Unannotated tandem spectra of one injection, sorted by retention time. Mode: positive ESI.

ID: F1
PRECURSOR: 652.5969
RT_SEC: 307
#peak_mz INTENSITY
73.033 9
80.058 13
87.049 13
89.064 47
102.073 34
117.097 6
124.087 35
131.075 10
133.093 100
134.097 5
144.084 32
146.101 26
155.107 8
166.099 22
168.116 15
175.101 7
177.121 73
178.125 7
188.113 17
190.129 7
199.136 8
210.128 9
221.149 14
232.141 8
331.191 6
481.283 5
525.316 8
613.371 6

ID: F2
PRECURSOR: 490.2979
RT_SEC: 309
#peak_mz INTENSITY
121.105 3
133.103 4
135.121 7
147.122 7
149.136 4
161.138 7
163.153 4
167.112 4
175.154 6
181.128 3
189.170 4
195.143 8
201.170 4
203.185 3
215.187 7
221.161 3
229.202 4
243.217 4
247.177 4
249.194 3
261.191 4
263.208 7
275.208 5
321.267 7
339.278 11
357.289 100
358.293 29
359.299 4

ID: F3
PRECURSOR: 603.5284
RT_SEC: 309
#peak_mz INTENSITY
73.031 20
80.057 19
87.046 18
89.062 72
102.071 42
117.095 5
124.084 40
131.074 7
133.090 100
134.095 5
144.081 16
146.098 21
155.104 9
166.095 11
168.112 6
177.118 49
178.120 4
188.108 7
190.126 6
199.129 4
210.123 4
221.145 10
349.194 4
375.211 4
437.247 5
481.275 5
525.303 5
569.333 5

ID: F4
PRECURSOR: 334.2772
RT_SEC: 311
#peak_mz INTENSITY
69.073 1
79.056 1
80.051 20
81.054 1
83.088 2
93.069 1
97.103 1
149.136 1
334.278 100

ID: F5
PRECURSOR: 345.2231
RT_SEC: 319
#peak_mz INTENSITY
146.062 41
147.058 21
160.065 7
161.073 12
162.058 19
170.062 7
171.062 6
172.042 11
173.073 5
184.078 14
185.079 12
186.075 6
187.086 10
199.089 5
201.068 9
201.107 4
205.065 8
206.071 15
207.076 5
216.072 8
219.080 21
284.205 32
285.200 100
286.204 15
287.204 4
299.215 4
328.191 8
345.224 19

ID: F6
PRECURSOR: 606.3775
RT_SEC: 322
#peak_mz INTENSITY
73.031 15
80.056 15
87.046 19
89.062 58
90.064 7
102.070 39
111.077 5
115.078 15
117.094 11
124.083 37
133.088 100
134.091 11
144.079 22
146.097 22
155.102 12
166.093 15
168.108 8
177.116 52
188.106 8
190.123 8
191.773 6
199.130 5
212.137 5
243.126 6
331.175 5
437.248 8
507.285 5
525.290 6

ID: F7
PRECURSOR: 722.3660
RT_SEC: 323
#peak_mz INTENSITY
73.031 3
80.056 3
87.045 3
89.061 15
102.070 6
115.079 2
117.091 2
124.082 9
131.071 2
133.089 24
134.092 2
144.080 9
146.097 5
155.102 2
166.092 6
168.110 2
175.100 2
177.115 14
188.108 2
210.121 2
221.143 5
232.133 3
254.147 2
393.216 1
416.204 100
417.209 32
418.209 7
569.323 2

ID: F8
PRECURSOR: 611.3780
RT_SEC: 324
#peak_mz INTENSITY
73.030 17
80.056 27
87.045 17
89.062 68
90.064 6
102.070 31
113.065 9
124.083 57
133.089 100
137.070 6
144.080 27
146.096 24
155.102 14
159.101 6
166.093 24
168.111 6
175.100 9
177.116 36
188.106 7
190.123 8
201.111 6
210.123 15
221.141 21
262.133 5
265.158 7
463.260 6
516.293 6
569.326 9

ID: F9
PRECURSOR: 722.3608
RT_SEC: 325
#peak_mz INTENSITY
73.029 10
80.056 6
87.047 10
89.061 39
102.070 18
110.072 4
124.082 16
131.073 6
133.088 47
144.078 10
146.095 7
155.103 9
166.093 15
168.110 8
175.097 9
177.115 24
179.101 4
188.105 6
190.125 4
210.119 7
232.129 4
277.217 6
285.133 5
289.172 4
416.204 100
417.208 33
418.212 10
507.275 3

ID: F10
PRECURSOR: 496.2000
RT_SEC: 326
#peak_mz INTENSITY
159.119 4
189.087 5
203.102 3
217.105 3
244.124 3
246.146 5
256.128 10
257.137 5
258.144 67
259.150 9
270.143 15
271.145 6
272.161 24
273.164 5
282.146 4
300.157 29
301.164 4
308.160 7
314.173 8
350.141 4
376.157 6
378.140 4
414.307 3
418.220 12
422.163 3
460.179 13
461.184 4
496.199 100

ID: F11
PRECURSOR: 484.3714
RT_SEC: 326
#peak_mz INTENSITY
95.086 3
133.103 4
135.118 3
145.104 7
147.118 4
152.073 7
159.120 7
161.137 5
171.123 3
194.083 10
199.149 4
213.167 8
227.184 3
241.200 6
255.215 6
256.222 5
267.213 3
289.160 13
301.160 14
305.212 4
367.306 7
413.311 100
414.314 26
427.326 6
431.322 15
432.326 5
463.297 3
471.318 11

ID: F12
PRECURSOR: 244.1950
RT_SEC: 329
#peak_mz INTENSITY
67.056 5
71.087 8
81.071 24
85.103 15
90.057 100
93.074 5
95.087 32
137.131 5
155.145 7

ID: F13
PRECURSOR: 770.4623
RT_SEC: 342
#peak_mz INTENSITY
86.098 4
89.061 11
116.051 8
119.088 4
133.089 15
134.062 94
135.066 9
136.078 5
152.073 100
153.075 11
159.117 4
166.094 5
175.152 5
177.119 6
178.119 4
393.287 4
437.202 8
469.336 4
601.374 6
638.411 5
767.509 5
770.459 18

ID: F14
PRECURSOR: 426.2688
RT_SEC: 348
#peak_mz INTENSITY
69.071 2
95.086 2
98.985 3
109.103 5
136.923 100
138.919 3
154.934 24
155.013 3
172.946 13
173.022 2
211.210 4
225.158 2
229.224 2
243.163 2
254.250 8
255.254 3
285.246 68
286.250 17
305.114 63
306.119 4
307.113 2
311.126 2
323.124 28
324.126 4
325.135 2
341.135 22
342.138 4

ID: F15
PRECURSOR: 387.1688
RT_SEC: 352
#peak_mz INTENSITY
95.088 1
136.899 2
136.924 100
137.920 1
138.920 5
154.935 25
156.934 2
158.905 2
172.946 3
192.882 3
225.156 3
243.166 2
272.842 3
305.114 19
306.114 3
307.105 2
323.125 12
324.132 2
341.134 5
342.146 1

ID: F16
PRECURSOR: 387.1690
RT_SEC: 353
#peak_mz INTENSITY
136.924 100
138.927 5
147.121 2
154.934 43
172.945 11
243.171 6
305.114 25
306.120 4
307.109 3
323.124 14
324.127 3
341.136 8

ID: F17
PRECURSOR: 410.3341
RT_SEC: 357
#peak_mz INTENSITY
107.088 12
109.103 8
121.103 9
133.103 7
135.120 12
147.119 16
149.135 13
159.121 8
161.136 15
163.152 10
167.107 6
175.152 12
195.143 9
201.167 6
207.139 6
215.183 17
221.158 9
229.198 9
243.216 7
247.173 15
249.190 6
261.189 12
275.205 9
321.262 9
339.272 10
355.268 6
357.285 100
358.288 23

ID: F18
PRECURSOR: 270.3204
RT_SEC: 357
#peak_mz INTENSITY
102.130 2
183.182 1
184.210 2
186.225 27
187.230 3
270.320 100

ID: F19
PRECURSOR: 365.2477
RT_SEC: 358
#peak_mz INTENSITY
112.037 4
149.136 3
183.085 3
276.198 100
277.201 26
294.208 31
294.254 4
295.215 7
365.248 36

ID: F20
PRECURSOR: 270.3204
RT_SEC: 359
#peak_mz INTENSITY
102.131 5
114.131 1
184.208 4
186.224 28
187.229 4
270.320 100

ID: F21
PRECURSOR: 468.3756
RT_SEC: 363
#peak_mz INTENSITY
147.117 7
185.136 4
243.125 5
305.114 4
397.318 11
398.317 7
465.290 100
466.291 49

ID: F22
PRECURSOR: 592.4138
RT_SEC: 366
#peak_mz INTENSITY
89.061 42
119.052 17
121.067 17
133.088 100
135.084 22
142.941 19
147.083 40
163.116 20
165.095 31
166.093 37
177.114 22
205.161 67
221.137 19
235.128 24
249.188 69
293.217 33
311.131 66
361.242 25
537.352 18
575.410 23
592.409 28

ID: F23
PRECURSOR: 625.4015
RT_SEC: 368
#peak_mz INTENSITY
133.088 1
142.942 1
269.943 1
331.960 2
393.977 3
413.983 2
415.980 2
455.996 3
476.001 4
477.998 5
540.015 13
541.017 2
558.025 4
622.038 100
623.040 25
625.401 59

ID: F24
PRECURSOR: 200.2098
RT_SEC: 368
#peak_mz INTENSITY
72.048 4
74.065 5
79.059 3
83.089 4
88.079 26
102.095 21
107.090 3
116.113 6
156.186 3
182.199 2
200.210 100

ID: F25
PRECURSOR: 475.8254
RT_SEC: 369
#peak_mz INTENSITY
87.048 9
89.064 88
102.072 12
119.090 9
133.092 100
134.094 10
144.083 16
147.087 76
148.091 9
173.105 15
174.141 9
177.120 45
191.116 28
199.102 9
221.148 10
235.143 10
259.219 14
261.142 23
283.187 10
305.170 41
349.197 44
393.226 51
394.231 12
407.223 14
437.254 56
438.259 17
451.250 30
465.267 11

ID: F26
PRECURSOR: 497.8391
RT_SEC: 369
#peak_mz INTENSITY
87.048 8
89.064 66
102.072 6
124.086 10
131.076 7
133.092 100
144.083 14
147.087 45
166.098 8
173.103 15
177.119 45
191.115 25
221.148 11
259.217 13
261.142 9
283.187 6
305.172 21
349.199 30
393.226 29
407.221 8
437.253 39
438.258 9
451.249 17
465.265 7
481.283 39
482.287 8
495.278 33
496.281 10

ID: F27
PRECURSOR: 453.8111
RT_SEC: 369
#peak_mz INTENSITY
87.047 13
89.064 94
102.071 12
119.090 12
133.091 100
147.087 93
149.101 9
152.125 11
173.102 20
177.120 30
191.115 43
199.103 10
233.080 9
239.159 10
243.130 11
259.217 15
261.142 39
277.111 9
305.171 47
349.198 31
377.211 10
393.228 60
394.231 10
407.219 20
421.237 13
437.255 46
451.250 41
452.252 11

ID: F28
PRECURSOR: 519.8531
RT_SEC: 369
#peak_mz INTENSITY
87.048 9
89.064 65
102.072 13
124.087 9
133.092 100
134.095 6
144.083 18
147.086 35
155.106 8
166.097 10
173.104 12
177.120 45
188.111 7
191.116 20
221.148 13
259.217 14
261.142 7
305.170 13
349.198 27
393.226 25
407.222 7
437.255 31
438.257 7
451.250 13
481.283 42
482.285 9
495.279 20
496.281 6

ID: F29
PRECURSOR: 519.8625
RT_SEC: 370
#peak_mz INTENSITY
87.050 14
89.065 72
102.074 13
124.088 9
131.079 7
133.094 100
144.086 17
147.090 32
155.108 6
166.101 10
173.106 8
177.123 39
191.119 16
221.153 9
259.222 10
261.148 7
305.176 15
349.206 21
393.232 24
394.239 5
407.227 6
437.263 32
438.265 6
451.259 12
481.291 39
482.296 9
495.287 18
496.291 6

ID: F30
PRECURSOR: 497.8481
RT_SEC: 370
#peak_mz INTENSITY
80.060 7
87.050 10
89.065 76
102.074 12
124.088 12
133.094 100
144.086 16
147.089 44
166.100 8
173.107 14
177.123 42
191.119 22
199.108 7
221.152 10
235.147 6
259.222 12
261.146 11
305.175 20
349.204 27
393.234 26
407.227 8
437.263 43
438.268 9
451.257 15
481.291 41
482.296 11
495.286 29
496.290 9

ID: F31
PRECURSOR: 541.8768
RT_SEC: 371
#peak_mz INTENSITY
87.050 12
89.065 68
102.074 13
124.088 11
131.079 8
133.094 100
134.097 10
144.086 20
147.090 26
155.108 10
166.100 18
173.106 8
177.123 47
191.119 13
221.153 12
259.222 10
305.177 7
349.205 15
393.232 18
437.262 24
451.257 8
481.292 33
482.294 8
495.287 13
525.318 38
526.322 10
539.315 21
540.320 7

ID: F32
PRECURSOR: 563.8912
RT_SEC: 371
#peak_mz INTENSITY
87.049 9
89.065 58
102.074 13
124.089 12
131.078 7
133.094 100
134.097 6
144.086 25
147.089 21
155.109 12
166.100 14
173.107 8
175.108 7
177.123 49
188.114 9
191.119 10
221.152 15
259.222 13
349.205 11
393.235 18
437.262 20
451.259 7
481.292 26
482.297 7
495.286 9
525.319 32
526.323 8
539.315 15

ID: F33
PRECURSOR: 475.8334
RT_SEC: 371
#peak_mz INTENSITY
87.048 11
89.066 79
133.094 100
144.086 16
147.089 74
149.107 11
166.102 9
173.108 22
177.122 44
191.118 23
199.107 17
217.119 11
221.153 15
243.136 10
259.220 14
261.146 19
305.175 39
349.206 31
377.216 13
393.234 46
394.236 10
407.229 18
437.262 85
451.255 28
452.263 15
465.278 12
473.300 10

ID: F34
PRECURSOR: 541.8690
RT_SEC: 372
#peak_mz INTENSITY
87.049 13
89.064 69
90.065 8
102.072 13
124.086 12
133.092 100
144.084 23
147.087 31
166.098 14
173.104 10
177.120 54
188.111 8
191.115 14
221.148 19
259.217 13
272.235 14
305.172 10
349.202 14
393.227 22
437.257 26
451.250 12
481.284 35
482.287 11
495.280 15
525.311 36
526.317 10
539.305 20
540.311 8

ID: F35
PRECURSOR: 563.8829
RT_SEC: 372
#peak_mz INTENSITY
87.048 9
89.064 50
102.073 9
124.086 11
131.077 8
133.092 100
134.094 7
144.084 24
147.088 22
166.098 21
173.103 9
177.121 37
188.113 8
191.114 8
221.148 19
259.216 12
294.218 100
295.221 18
349.202 7
393.228 17
437.256 17
451.252 7
481.283 23
482.288 8
495.282 8
525.310 34
526.317 9
539.305 12

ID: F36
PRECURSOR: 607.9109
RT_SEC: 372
#peak_mz INTENSITY
89.064 59
102.072 9
124.086 9
133.092 100
134.095 7
144.083 25
147.086 11
155.106 11
166.098 20
173.104 8
175.105 8
177.120 57
188.113 12
221.149 19
259.216 8
316.201 51
317.204 12
349.197 8
393.230 8
437.257 18
481.283 17
525.309 19
526.317 8
539.307 9
566.356 9
569.341 31
570.343 10
583.339 11

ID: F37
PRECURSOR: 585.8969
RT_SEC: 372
#peak_mz INTENSITY
87.048 3
89.064 23
102.072 4
124.087 3
133.092 33
144.085 7
146.101 4
147.089 5
155.105 3
166.097 7
177.120 17
188.113 4
210.126 3
221.147 6
259.221 2
316.201 100
317.204 12
349.200 3
393.225 4
437.255 7
481.287 7
495.278 3
525.313 10
526.312 3
539.313 3
569.340 9
583.334 4
584.342 3

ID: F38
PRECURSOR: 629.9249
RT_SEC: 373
#peak_mz INTENSITY
89.064 59
102.073 10
124.086 8
131.076 8
133.092 100
134.095 7
144.084 11
146.102 8
147.087 12
155.105 6
166.098 17
173.103 8
177.121 50
188.109 6
221.148 13
259.218 7
265.174 7
316.202 6
393.231 9
437.251 6
481.286 14
525.309 21
569.342 21
613.367 17
614.369 6
626.427 13
627.368 6
627.429 10

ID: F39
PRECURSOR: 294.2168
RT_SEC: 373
#peak_mz INTENSITY
81.073 2
82.000 3
112.042 23
128.008 3
223.149 5
241.161 4
243.175 2
266.192 12
267.196 11
268.198 3
276.203 3
284.202 7
285.204 8
288.195 3
294.216 100

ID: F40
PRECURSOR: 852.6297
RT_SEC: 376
#peak_mz INTENSITY
254.222 2
266.189 2
272.232 3
284.199 2
310.181 22
311.139 2
311.185 4
316.198 55
328.192 15
329.195 2
346.204 1
399.232 10
400.234 2
493.422 4
494.425 1
511.433 2
537.414 7
538.417 2
581.404 100
582.407 33
583.410 7
584.410 1
585.398 1
599.415 2
752.541 3
753.547 1
757.498 7
758.503 3

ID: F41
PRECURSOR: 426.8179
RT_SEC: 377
#peak_mz INTENSITY
90.059 28
183.180 4
221.129 3
223.146 19
224.148 3
225.163 5
241.157 12
243.174 3
259.168 3
266.189 85
267.193 15
268.191 3
272.231 10
284.200 60
285.204 10
298.181 3
302.211 17
303.215 3
309.233 2
310.180 100
311.182 17
312.186 5
314.172 3
328.192 54
329.196 10
346.204 2
355.237 2
399.230 8

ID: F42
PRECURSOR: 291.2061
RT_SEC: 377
#peak_mz INTENSITY
81.999 7
84.963 4
85.105 4
109.103 4
112.041 7
126.028 5
128.007 17
142.995 8
146.016 4
182.034 3
217.055 6
221.132 6
223.146 26
225.163 4
235.068 4
239.143 4
241.157 31
243.174 10
254.223 7
259.163 10
264.176 7
266.149 4
266.189 100
267.192 15
282.143 3
284.201 62
285.206 16

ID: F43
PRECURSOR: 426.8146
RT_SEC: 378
#peak_mz INTENSITY
90.058 33
109.105 3
183.179 5
223.144 16
225.158 4
241.155 12
243.169 3
254.216 4
259.166 4
261.180 4
264.169 6
266.187 88
267.189 10
272.228 7
282.179 3
284.197 62
285.199 13
302.208 19
303.214 3
310.177 100
311.181 14
312.187 4
314.173 3
328.189 44
329.191 9
346.199 3
355.239 3
399.227 6

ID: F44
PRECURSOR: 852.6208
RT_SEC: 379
#peak_mz INTENSITY
266.187 1
272.232 1
310.178 13
311.136 3
311.182 2
316.195 100
317.198 1
328.189 9
329.193 2
399.228 5
400.233 1
493.419 2
537.409 3
538.415 1
581.399 56
582.407 26
583.411 6
584.411 1
599.410 1
752.536 2
757.491 9
758.493 3

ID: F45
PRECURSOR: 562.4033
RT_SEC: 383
#peak_mz INTENSITY
89.061 47
99.119 6
121.067 36
133.088 92
134.089 6
135.085 6
147.082 24
163.114 12
165.093 42
166.098 6
177.115 27
191.109 8
209.121 15
211.136 7
219.178 90
220.181 16
221.143 11
235.136 5
263.204 100
264.208 21
294.208 49
307.230 7
316.189 5
447.267 13
545.374 20
546.379 7
559.336 5
562.403 7

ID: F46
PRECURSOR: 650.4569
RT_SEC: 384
#peak_mz INTENSITY
87.045 8
89.062 46
121.067 19
131.072 5
133.088 96
134.090 6
147.084 24
149.098 8
163.114 10
165.093 26
167.108 6
175.096 6
177.115 37
191.109 6
209.120 11
211.136 8
219.178 95
220.183 13
221.142 14
245.193 10
263.205 100
264.209 25
307.233 23
308.235 8
316.193 6
633.434 26
634.435 11
650.457 36

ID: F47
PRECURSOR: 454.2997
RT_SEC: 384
#peak_mz INTENSITY
83.086 2
85.103 4
98.984 4
109.104 4
155.010 3
216.068 3
239.242 3
257.249 2
258.258 2
282.282 15
283.286 4
313.279 100
314.282 18
315.290 3
316.189 4

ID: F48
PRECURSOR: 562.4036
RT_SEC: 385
#peak_mz INTENSITY
89.062 35
91.056 10
107.089 8
121.069 18
133.087 77
147.082 25
149.097 15
165.091 15
166.096 10
177.116 39
209.121 14
219.176 100
220.184 25
221.142 10
233.193 9
255.163 9
263.205 86
264.208 25
277.149 9
294.207 16
295.233 9
307.231 13
308.238 9
309.148 14
316.189 13
447.267 11
545.379 19
562.400 19

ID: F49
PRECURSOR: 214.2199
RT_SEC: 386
#peak_mz INTENSITY
84.961 7
95.087 5
102.094 13
116.108 16
130.123 5
214.220 100

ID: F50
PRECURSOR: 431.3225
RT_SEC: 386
#peak_mz INTENSITY
107.089 9
133.099 8
145.104 12
147.117 18
149.100 11
157.104 17
159.119 9
171.120 11
209.121 8
219.177 9
253.199 64
254.200 10
263.209 10
271.210 100
272.213 18
273.223 12
309.151 8
316.195 8
413.307 16
431.322 7

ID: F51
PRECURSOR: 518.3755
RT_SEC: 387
#peak_mz INTENSITY
89.062 52
91.057 14
121.067 69
122.070 21
128.955 15
133.087 71
147.080 33
164.090 13
165.093 61
166.095 15
177.115 18
209.119 18
219.178 100
220.181 42
263.204 69
264.208 16
307.227 15
315.186 14
317.202 17
403.241 35
515.343 40
516.342 12

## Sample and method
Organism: Homo sapiens
MS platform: maXis
Preparation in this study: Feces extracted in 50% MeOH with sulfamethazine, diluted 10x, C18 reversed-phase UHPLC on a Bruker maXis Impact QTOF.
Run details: treatment: with buffer; material: feces; extract: 50% methanol; clinical group: HIV infection with opioid and methamphetamine addiction; method: C18 RP-UHPLC, Bruker maXis Impact
Study: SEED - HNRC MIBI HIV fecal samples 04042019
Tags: CMI, SEED, HIV, fecal, Human
